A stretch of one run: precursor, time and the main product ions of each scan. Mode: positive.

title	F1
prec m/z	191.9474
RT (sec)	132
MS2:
83.020[7]
110.036[28]
123.010[17]
138.035[100]

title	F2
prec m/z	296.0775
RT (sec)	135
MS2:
98.937[25]
116.952[13]
168.054[10]
176.966[5]
200.043[8]
236.051[40]
237.055[7]
268.045[23]
268.077[10]
296.076[100]

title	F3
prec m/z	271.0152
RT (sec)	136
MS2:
64.995[7]
92.011[53]
98.938[10]
108.009[100]
110.025[10]
115.993[13]
155.983[68]
156.987[6]
195.065[11]
211.123[6]

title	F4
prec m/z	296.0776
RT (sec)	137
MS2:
98.939[17]
116.951[14]
168.053[8]
200.047[7]
236.050[40]
268.044[24]
268.079[10]
269.046[6]
292.971[8]
296.077[100]

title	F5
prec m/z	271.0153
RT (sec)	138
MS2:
64.995[5]
92.011[52]
108.009[100]
109.012[5]
110.025[7]
115.994[13]
155.983[52]

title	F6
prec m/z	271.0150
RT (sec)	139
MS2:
64.995[7]
92.011[53]
108.009[100]
109.013[5]
110.025[7]
115.993[12]
155.983[53]

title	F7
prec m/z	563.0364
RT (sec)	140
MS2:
155.982[16]
271.014[7]
292.998[100]
294.002[16]
294.994[11]
296.076[7]
311.010[7]
326.975[5]
344.990[13]
362.999[14]

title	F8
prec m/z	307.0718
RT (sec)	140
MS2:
120.011[42]
123.046[56]
124.054[100]
136.008[34]
148.021[38]
183.981[38]
186.008[24]
204.021[49]
241.087[42]
307.069[44]

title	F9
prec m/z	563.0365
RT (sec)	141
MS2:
155.982[21]
271.014[10]
292.998[100]
294.000[17]
294.996[10]
296.076[6]
308.963[7]
311.009[8]
344.990[15]
362.999[19]

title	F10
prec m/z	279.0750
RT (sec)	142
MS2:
92.011[25]
98.938[9]
108.009[57]
122.038[7]
124.054[100]
155.983[42]
186.008[25]
204.021[54]
213.091[23]
279.074[9]

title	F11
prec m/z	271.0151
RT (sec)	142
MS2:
64.995[6]
92.011[53]
108.009[100]
109.012[5]
110.025[7]
115.994[12]
155.983[50]

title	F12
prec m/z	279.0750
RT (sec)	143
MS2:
92.011[25]
108.009[62]
122.038[9]
124.054[100]
125.057[6]
155.983[39]
186.008[24]
204.021[50]
213.091[21]
279.075[8]

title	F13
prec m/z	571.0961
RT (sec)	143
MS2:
279.074[7]
292.998[16]
301.058[100]
302.061[19]
303.056[4]

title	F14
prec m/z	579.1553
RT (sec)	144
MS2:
301.058[100]
302.061[17]
303.057[5]
307.072[11]

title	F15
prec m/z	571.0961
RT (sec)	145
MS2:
279.075[13]
292.999[15]
301.058[100]
302.061[17]
303.056[5]
363.000[6]

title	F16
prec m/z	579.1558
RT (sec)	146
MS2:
301.058[100]
302.061[17]
303.056[6]
307.072[27]
308.075[4]

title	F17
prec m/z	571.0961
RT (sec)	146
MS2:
204.022[4]
279.075[12]
292.999[12]
301.058[100]
302.060[18]
303.056[5]
362.997[6]

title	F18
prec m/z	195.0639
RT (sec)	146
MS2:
83.020[7]
109.005[5]
110.036[28]
123.009[16]
132.927[6]
138.035[100]
139.038[5]
150.940[9]
154.045[5]
195.064[25]

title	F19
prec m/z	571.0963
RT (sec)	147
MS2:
226.005[4]
279.075[8]
292.999[17]
301.058[100]
302.061[18]
303.056[6]
362.999[6]

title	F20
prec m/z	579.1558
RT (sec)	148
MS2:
301.058[100]
302.061[19]
303.056[5]
307.072[28]
308.074[4]

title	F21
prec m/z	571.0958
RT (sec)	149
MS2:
279.075[12]
292.998[15]
301.058[100]
302.061[17]
303.057[5]
344.989[5]
363.000[6]

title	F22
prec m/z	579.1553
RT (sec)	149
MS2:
301.058[100]
302.061[20]
303.057[6]
307.072[14]

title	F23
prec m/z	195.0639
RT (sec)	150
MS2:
83.020[10]
109.004[6]
110.036[30]
123.010[18]
132.926[7]
138.035[100]
139.038[5]
150.940[10]
154.045[6]
195.064[26]

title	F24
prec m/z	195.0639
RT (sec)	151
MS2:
83.020[7]
110.036[25]
123.009[14]
132.926[7]
138.035[100]
150.939[7]
154.045[5]
195.063[26]

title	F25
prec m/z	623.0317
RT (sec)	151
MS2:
331.941[12]
393.962[22]
413.970[16]
415.965[12]
455.981[19]
475.988[22]
477.985[37]
540.003[100]
558.014[35]
623.031[81]

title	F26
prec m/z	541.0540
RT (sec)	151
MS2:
108.009[12]
115.994[4]
155.983[100]
156.986[8]
271.015[57]
272.018[8]
273.012[5]

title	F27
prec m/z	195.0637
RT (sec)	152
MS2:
83.020[8]
110.036[27]
123.010[19]
132.926[6]
138.035[100]
139.038[5]
150.940[6]
195.063[29]

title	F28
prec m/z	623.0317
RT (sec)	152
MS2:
331.941[11]
393.961[24]
413.970[17]
415.965[14]
455.981[19]
475.988[24]
477.984[39]
540.003[100]
558.014[34]
623.031[85]

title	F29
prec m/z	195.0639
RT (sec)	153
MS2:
83.020[9]
109.005[7]
110.036[24]
123.009[17]
132.927[6]
138.035[100]
139.039[4]
150.939[7]
154.045[5]
195.064[22]

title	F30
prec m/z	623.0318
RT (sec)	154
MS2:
331.942[12]
393.962[23]
413.970[16]
415.965[13]
455.981[19]
475.990[20]
477.984[42]
540.003[100]
558.014[34]
623.031[83]

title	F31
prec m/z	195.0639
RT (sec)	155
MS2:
83.020[7]
109.005[5]
110.036[31]
123.009[19]
132.927[5]
138.035[100]
139.037[5]
150.939[6]
154.045[4]
195.064[27]

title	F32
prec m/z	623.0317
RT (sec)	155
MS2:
331.942[14]
393.961[25]
413.969[14]
415.964[14]
455.982[22]
475.989[24]
477.984[41]
540.003[100]
558.015[34]
623.031[89]

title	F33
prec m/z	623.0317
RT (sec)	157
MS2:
331.942[13]
393.962[24]
413.970[16]
415.965[14]
455.982[21]
475.988[22]
477.984[41]
540.003[100]
558.014[33]
623.031[80]

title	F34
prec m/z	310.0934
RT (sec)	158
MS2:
98.939[5]
182.034[12]
210.033[36]
210.069[23]
211.073[5]
238.067[100]
239.069[15]
282.060[55]
283.062[7]
310.093[33]

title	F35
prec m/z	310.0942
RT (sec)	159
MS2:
98.938[6]
182.035[14]
210.033[36]
210.069[23]
211.036[6]
211.072[5]
238.067[100]
239.070[14]
282.060[57]
310.093[35]

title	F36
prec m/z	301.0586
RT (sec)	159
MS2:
98.937[17]
108.009[18]
120.010[58]
136.007[18]
148.021[28]
183.982[27]
210.034[18]
210.073[18]
238.067[100]
270.094[19]

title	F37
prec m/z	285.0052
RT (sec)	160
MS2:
64.995[5]
92.011[49]
108.009[100]
109.012[6]
110.025[7]
129.985[9]
155.983[64]

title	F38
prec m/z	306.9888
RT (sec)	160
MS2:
98.938[9]
110.036[9]
116.950[6]
182.034[17]
210.032[40]
210.069[31]
238.066[100]
239.070[13]
282.059[58]
283.065[9]

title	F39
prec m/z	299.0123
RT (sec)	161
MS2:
98.938[24]
115.994[21]
120.011[51]
136.009[31]
148.020[31]
183.981[36]
210.032[22]
238.067[100]
270.094[25]
297.082[20]

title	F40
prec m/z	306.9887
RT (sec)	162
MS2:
98.938[8]
108.009[11]
155.984[11]
182.034[16]
210.032[41]
210.069[29]
238.066[100]
239.068[16]
282.060[53]
283.062[12]

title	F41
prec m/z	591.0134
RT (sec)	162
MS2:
155.983[20]
285.006[9]
306.988[100]
307.991[12]
308.986[34]
325.001[6]
340.968[5]
358.978[11]
376.990[15]
378.986[5]

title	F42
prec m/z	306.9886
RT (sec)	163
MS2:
98.937[10]
108.007[12]
155.984[7]
182.034[16]
210.033[30]
210.070[36]
238.067[100]
239.069[14]
282.060[53]
303.110[6]

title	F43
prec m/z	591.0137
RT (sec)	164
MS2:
155.983[23]
285.006[13]
287.001[5]
306.989[100]
307.992[14]
308.985[38]
325.000[6]
358.978[12]
376.989[14]
378.987[6]

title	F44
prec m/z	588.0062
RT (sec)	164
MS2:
155.983[26]
285.005[18]
287.002[14]
301.059[9]
306.988[100]
307.991[11]
308.986[13]
324.998[4]
358.978[6]
376.989[10]

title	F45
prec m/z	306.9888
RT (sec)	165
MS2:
98.939[18]
108.008[27]
110.037[12]
155.982[14]
182.034[15]
210.035[32]
210.070[16]
231.974[11]
238.066[100]
282.060[57]

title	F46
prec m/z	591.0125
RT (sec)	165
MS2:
155.983[22]
285.005[10]
287.003[5]
306.988[100]
307.991[15]
308.986[32]
340.966[5]
358.978[11]
376.990[17]
378.987[6]

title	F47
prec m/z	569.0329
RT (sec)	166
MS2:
108.009[11]
155.983[100]
156.986[8]
157.980[4]
285.005[54]
286.008[8]
287.002[19]

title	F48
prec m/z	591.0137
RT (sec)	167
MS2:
155.984[23]
285.006[10]
306.988[100]
307.991[15]
308.986[36]
322.954[6]
358.979[10]
360.974[5]
376.990[15]
378.987[5]

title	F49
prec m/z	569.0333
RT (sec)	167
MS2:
108.009[11]
155.983[100]
156.986[8]
285.005[55]
286.008[8]
287.002[19]

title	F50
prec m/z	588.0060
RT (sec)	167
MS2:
155.983[21]
285.005[12]
287.002[7]
301.059[6]
306.989[100]
307.991[10]
308.986[14]
324.999[5]
358.978[6]
376.990[9]

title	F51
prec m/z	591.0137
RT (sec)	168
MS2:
155.983[21]
285.005[11]
306.989[100]
307.991[15]
308.986[36]
322.956[4]
325.000[5]
358.978[9]
376.989[16]
378.987[5]

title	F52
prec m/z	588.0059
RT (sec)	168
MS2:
155.983[19]
285.005[15]
287.002[4]
301.057[7]
306.988[100]
307.991[11]
308.985[15]
325.001[5]
358.977[6]
376.989[7]

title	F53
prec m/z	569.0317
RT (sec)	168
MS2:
108.009[11]
155.983[100]
156.986[8]
285.005[53]
286.008[8]
287.003[19]

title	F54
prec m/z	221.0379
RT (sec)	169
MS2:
98.939[100]
107.026[38]
108.009[14]
108.032[63]
116.951[39]
134.963[26]
184.051[24]
185.057[90]
186.065[64]
221.035[13]

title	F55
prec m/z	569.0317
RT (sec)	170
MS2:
108.009[10]
155.983[100]
156.986[8]
285.005[55]
286.008[8]
287.003[19]

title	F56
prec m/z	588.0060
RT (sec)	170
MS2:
155.983[16]
285.004[19]
301.057[14]
306.988[100]
307.992[7]
308.987[13]
325.001[5]
358.977[6]
376.988[11]
558.018[7]

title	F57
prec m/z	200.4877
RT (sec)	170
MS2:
98.938[100]
116.952[37]
134.965[17]
152.978[6]

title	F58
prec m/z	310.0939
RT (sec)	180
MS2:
98.939[26]
110.037[21]
116.953[9]
182.032[10]
210.034[29]
210.069[29]
238.067[100]
239.072[10]
282.061[47]
310.094[41]

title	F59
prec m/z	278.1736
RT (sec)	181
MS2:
98.938[100]
105.034[28]
108.010[23]
116.952[36]
117.036[26]
124.054[41]
191.061[35]
205.078[23]
218.088[22]
233.113[27]

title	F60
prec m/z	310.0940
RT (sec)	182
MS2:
98.938[24]
110.035[16]
116.952[18]
182.035[14]
210.032[27]
210.068[14]
238.066[100]
239.070[16]
282.059[55]
310.094[33]

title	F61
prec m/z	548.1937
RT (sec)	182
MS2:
70.022[6]
110.035[7]
120.048[5]
238.067[91]
239.070[13]
270.096[100]
271.099[23]
516.170[7]
517.171[5]
548.195[27]

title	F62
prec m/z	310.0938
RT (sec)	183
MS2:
83.021[10]
98.937[20]
110.037[17]
116.951[18]
182.033[12]
210.034[31]
210.068[31]
238.067[100]
282.060[52]
310.094[35]

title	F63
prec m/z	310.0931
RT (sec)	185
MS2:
98.938[24]
110.035[15]
116.952[15]
155.054[14]
210.033[27]
210.068[19]
238.066[100]
239.070[20]
282.060[50]
310.095[41]

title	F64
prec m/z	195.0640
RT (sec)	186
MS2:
83.020[6]
109.004[4]
110.036[29]
123.010[17]
138.035[100]
195.064[28]

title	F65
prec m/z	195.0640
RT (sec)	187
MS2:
83.021[8]
110.036[28]
123.010[15]
138.035[100]
139.038[5]
195.063[25]

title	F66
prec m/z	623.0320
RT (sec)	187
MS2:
331.942[12]
393.962[24]
413.969[14]
415.964[14]
455.980[21]
475.989[25]
477.984[39]
540.003[100]
558.015[34]
623.031[82]

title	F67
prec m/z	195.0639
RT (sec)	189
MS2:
83.020[8]
109.004[6]
110.036[29]
123.010[15]
138.035[100]
139.038[4]
154.045[4]
195.064[27]

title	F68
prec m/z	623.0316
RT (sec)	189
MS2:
331.941[13]
393.962[22]
413.969[16]
415.965[14]
455.981[21]
475.989[24]
477.984[40]
540.003[100]
558.013[33]
623.031[85]

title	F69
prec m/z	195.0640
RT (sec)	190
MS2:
83.020[8]
109.004[5]
110.036[28]
123.010[18]
138.035[100]
139.039[4]
154.044[5]
195.064[28]

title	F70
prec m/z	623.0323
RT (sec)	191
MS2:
331.941[14]
393.962[24]
413.970[14]
415.965[16]
455.981[21]
475.988[21]
477.984[41]
540.004[100]
558.014[32]
623.031[87]

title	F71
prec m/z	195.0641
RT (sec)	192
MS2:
83.020[7]
109.004[4]
110.036[30]
123.010[15]
138.035[100]
139.038[6]
154.044[5]
195.064[23]

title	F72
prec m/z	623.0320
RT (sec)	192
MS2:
331.942[14]
393.962[23]
413.970[15]
415.966[13]
455.982[20]
475.989[21]
477.985[37]
540.004[100]
558.015[35]
623.032[86]

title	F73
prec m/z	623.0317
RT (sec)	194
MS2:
331.942[15]
393.962[27]
413.970[18]
415.965[17]
455.982[23]
475.989[23]
477.984[40]
540.003[100]
558.015[35]
623.032[81]

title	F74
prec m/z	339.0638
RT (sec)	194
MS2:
120.010[21]
136.008[16]
154.032[100]
155.039[63]
156.048[76]
157.020[23]
183.981[20]
201.030[17]
273.082[20]
339.063[50]

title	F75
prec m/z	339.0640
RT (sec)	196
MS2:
120.012[17]
148.021[17]
154.032[100]
155.039[59]
156.048[71]
157.020[19]
183.981[20]
201.030[16]
273.081[18]
339.063[44]

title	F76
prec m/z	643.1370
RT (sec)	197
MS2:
311.067[13]
333.050[100]
334.053[18]
335.049[6]
385.040[7]

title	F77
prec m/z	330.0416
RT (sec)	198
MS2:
108.008[46]
154.032[16]
155.984[65]
156.048[100]
170.027[16]
218.000[19]
230.025[17]
245.086[20]
248.037[14]
311.067[71]

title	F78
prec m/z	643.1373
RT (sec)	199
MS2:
311.067[12]
333.050[100]
334.053[18]
335.049[6]
385.040[7]

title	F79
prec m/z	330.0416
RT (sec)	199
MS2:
108.008[43]
127.017[19]
154.031[16]
155.982[77]
156.049[100]
214.063[17]
218.001[21]
230.027[17]
245.084[26]
311.066[75]

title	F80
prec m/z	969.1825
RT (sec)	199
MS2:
311.067[17]
333.050[12]
355.034[95]
385.040[22]
513.063[6]
659.102[100]
660.105[30]
661.103[16]

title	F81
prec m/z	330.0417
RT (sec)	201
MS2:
92.012[22]
108.008[66]
110.037[29]
154.034[25]
155.982[79]
156.048[100]
230.024[17]
245.084[25]
248.037[25]
311.066[80]

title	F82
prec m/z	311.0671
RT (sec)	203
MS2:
92.011[21]
108.009[47]
154.032[16]
155.041[9]
155.983[30]
156.048[100]
173.032[12]
218.001[7]
245.083[9]
311.067[9]

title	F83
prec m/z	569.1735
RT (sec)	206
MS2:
124.054[13]
195.065[13]
204.021[8]
279.076[19]
291.075[100]
292.078[19]
334.156[8]
382.125[8]
398.120[56]
399.121[16]

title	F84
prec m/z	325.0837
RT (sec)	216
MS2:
92.011[30]
98.940[14]
108.009[59]
110.035[20]
142.030[100]
155.983[98]
170.066[34]
173.032[18]
297.051[12]
325.083[11]

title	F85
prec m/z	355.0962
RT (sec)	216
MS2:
155.983[20]
168.049[22]
186.041[25]
200.060[20]
229.052[23]
243.069[73]
244.075[53]
257.085[49]
259.100[84]
305.056[100]

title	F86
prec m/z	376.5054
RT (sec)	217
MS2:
264.058[20]
265.065[17]
274.959[17]
281.085[100]
282.089[15]
292.970[27]
296.041[49]
314.054[47]
328.067[21]
346.079[16]

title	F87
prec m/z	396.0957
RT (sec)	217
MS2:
168.027[9]
169.037[42]
180.007[14]
204.009[98]
206.008[18]
220.006[100]
221.010[13]
222.002[16]
267.974[10]
331.103[12]

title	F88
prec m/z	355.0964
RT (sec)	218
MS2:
98.940[39]
168.051[21]
186.040[33]
187.050[25]
229.052[35]
243.069[70]
244.076[61]
257.086[31]
259.101[76]
305.056[100]

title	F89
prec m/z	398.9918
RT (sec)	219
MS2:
98.939[13]
110.035[18]
115.925[11]
129.071[10]
169.037[30]
204.009[100]
206.010[33]
220.006[64]
222.003[27]
267.977[10]

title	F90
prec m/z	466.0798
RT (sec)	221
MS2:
108.009[12]
154.033[25]
155.040[48]
155.983[100]
156.048[56]
218.003[11]
243.069[28]
246.092[13]
310.060[41]
466.080[54]

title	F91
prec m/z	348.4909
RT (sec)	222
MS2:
84.041[31]
98.937[26]
104.955[27]
110.036[40]
134.966[22]
174.988[65]
231.060[20]
327.114[19]
334.094[100]
345.120[20]

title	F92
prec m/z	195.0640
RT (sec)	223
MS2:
83.020[8]
109.004[4]
110.036[32]
123.010[20]
138.035[100]
154.045[4]
195.064[26]

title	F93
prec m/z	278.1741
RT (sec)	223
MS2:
91.016[38]
105.034[51]
117.036[58]
155.057[40]
179.060[38]
191.061[100]
205.078[56]
218.087[69]
233.112[80]
278.174[37]

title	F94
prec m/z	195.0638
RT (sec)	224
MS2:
83.020[7]
109.005[4]
110.036[22]
123.010[13]
138.035[100]
195.063[25]

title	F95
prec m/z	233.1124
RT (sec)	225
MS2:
91.016[42]
117.036[30]
178.052[36]
191.061[84]
203.063[100]
204.069[72]
205.078[50]
217.079[41]
218.087[98]
233.112[53]

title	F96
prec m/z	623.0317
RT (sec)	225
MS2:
331.942[11]
393.962[24]
413.968[15]
415.966[15]
455.981[21]
475.988[24]
477.984[40]
540.003[100]
558.015[34]
623.032[91]

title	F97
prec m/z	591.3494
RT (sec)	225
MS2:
233.112[22]
234.117[4]
278.174[100]
279.178[24]

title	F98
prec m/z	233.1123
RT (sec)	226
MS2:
91.016[47]
117.036[29]
178.052[36]
191.061[77]
203.062[100]
204.070[64]
205.078[47]
217.080[44]
218.087[96]
233.112[47]

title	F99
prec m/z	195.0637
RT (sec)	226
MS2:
83.020[6]
109.004[5]
110.036[28]
123.009[15]
138.035[100]
178.053[5]
195.064[23]

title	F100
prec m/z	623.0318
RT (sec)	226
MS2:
331.941[12]
393.961[26]
413.969[15]
415.965[13]
455.982[21]
475.987[24]
477.984[41]
540.003[100]
558.014[34]
623.031[84]

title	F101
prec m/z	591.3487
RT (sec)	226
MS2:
233.112[23]
234.117[5]
278.174[100]
279.178[26]

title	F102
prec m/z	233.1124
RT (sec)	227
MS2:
91.016[51]
117.036[31]
178.052[39]
191.061[78]
203.063[100]
204.069[69]
205.078[48]
217.080[48]
218.087[98]
233.112[43]

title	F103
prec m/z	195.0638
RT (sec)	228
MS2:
83.021[8]
109.005[5]
110.036[23]
123.009[16]
138.035[100]
139.039[5]
178.053[4]
195.064[28]

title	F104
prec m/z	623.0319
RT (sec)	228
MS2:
331.941[15]
393.962[25]
413.970[15]
415.965[14]
455.981[20]
475.988[22]
477.984[39]
540.003[100]
558.015[37]
623.031[85]

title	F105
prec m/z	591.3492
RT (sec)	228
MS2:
233.113[20]
234.116[5]
278.174[100]
279.178[26]

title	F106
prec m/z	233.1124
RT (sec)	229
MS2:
91.016[43]
117.036[33]
178.052[34]
191.061[82]
203.063[98]
204.070[60]
205.078[48]
217.080[49]
218.087[100]
233.112[50]

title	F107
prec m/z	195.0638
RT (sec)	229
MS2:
83.020[7]
109.004[4]
110.036[23]
123.009[15]
138.035[100]
139.039[5]
195.064[25]

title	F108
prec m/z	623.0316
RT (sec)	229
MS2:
331.942[14]
393.961[24]
413.969[15]
415.965[16]
455.982[21]
475.988[24]
477.984[39]
540.003[100]
558.015[34]
623.031[85]

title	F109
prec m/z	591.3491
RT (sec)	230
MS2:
233.113[22]
278.174[100]
279.177[25]

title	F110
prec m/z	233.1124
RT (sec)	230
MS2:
91.016[42]
117.036[29]
178.052[36]
191.061[75]
203.062[85]
204.070[62]
205.077[42]
217.080[48]
218.087[100]
233.112[44]

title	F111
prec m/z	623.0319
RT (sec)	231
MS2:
331.941[14]
393.962[24]
413.969[15]
415.965[15]
455.981[20]
475.989[23]
477.985[37]
540.003[100]
558.015[32]
623.031[89]

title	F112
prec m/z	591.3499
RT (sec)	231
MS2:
233.113[20]
234.115[4]
278.174[100]
279.178[26]

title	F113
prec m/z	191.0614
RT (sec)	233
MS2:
83.021[5]
110.037[10]
123.009[7]
138.035[19]
152.033[7]
165.043[43]
166.047[6]
178.051[5]
189.046[72]
191.061[100]

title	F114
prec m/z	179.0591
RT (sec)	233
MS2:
71.910[15]
91.016[9]
98.939[100]
109.042[12]
116.952[28]
125.951[11]
152.034[48]
176.034[27]
177.044[23]
179.057[90]

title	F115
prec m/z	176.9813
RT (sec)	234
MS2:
93.031[26]
98.938[100]
109.042[31]
111.022[35]
116.951[29]
134.966[27]
151.093[23]
152.034[48]
152.978[27]
169.036[26]

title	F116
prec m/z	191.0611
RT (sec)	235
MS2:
83.021[5]
108.010[4]
109.005[5]
110.036[26]
123.009[14]
138.035[59]
165.043[51]
178.052[12]
189.046[73]
191.062[100]

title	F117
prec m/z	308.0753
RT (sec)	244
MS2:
70.024[13]
92.012[7]
98.938[19]
156.049[7]
210.035[10]
231.106[7]
238.068[18]
268.077[8]
282.057[7]
308.076[100]

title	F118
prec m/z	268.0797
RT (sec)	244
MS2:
98.939[6]
184.087[88]
185.091[12]
212.085[58]
213.087[8]
268.080[100]

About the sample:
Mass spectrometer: impact HD
Preparation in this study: Culture extracts by C18 SPE eluted with methanol; UltiMate 3000 UPLC, Kinetex C18 column (50x2.1 mm), Bruker maXis Impact Q-TOF, ESI positive mode.
Run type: pooled QC
Data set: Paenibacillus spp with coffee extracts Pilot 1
